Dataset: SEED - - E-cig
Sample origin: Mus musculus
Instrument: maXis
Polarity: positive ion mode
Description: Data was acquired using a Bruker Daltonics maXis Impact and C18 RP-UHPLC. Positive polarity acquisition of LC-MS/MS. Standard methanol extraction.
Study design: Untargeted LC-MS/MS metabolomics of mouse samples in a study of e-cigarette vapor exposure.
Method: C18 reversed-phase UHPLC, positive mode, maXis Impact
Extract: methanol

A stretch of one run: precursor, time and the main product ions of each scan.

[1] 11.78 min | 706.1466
strong (>30%): 706.1481
medium (5-30%): 117.0916 157.0997 158.9643 216.9254 226.9534 265.9620 365.1057 438.2887 563.3762 686.8069 687.1306 687.4664

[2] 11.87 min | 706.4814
strong (>30%): 706.4829
weak (<5%): 90.9746 157.1038 158.9646 204.9830 226.9518 273.1886 365.1083 371.2386 380.2465 389.2534 409.2684 429.2867 447.2907 467.3058 467.8167 495.3210 496.3343 496.8234 505.3340 679.4725

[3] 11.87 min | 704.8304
strong (>30%): 158.9640 226.9505 438.2885 438.7870 621.4175 679.4534
medium (5-30%): 233.1732 365.0970 389.2517 409.2628 447.2884 467.8069 496.3297 496.8350 525.3537 554.3741 563.3721 612.4194

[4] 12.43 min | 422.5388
strong (>30%): 131.0000 149.0110 167.0226
medium (5-30%): 245.9431 329.9566

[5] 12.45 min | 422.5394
strong (>30%): 131.0012 149.0119
medium (5-30%): 98.9742 112.9898 116.9839 167.0212 289.9395
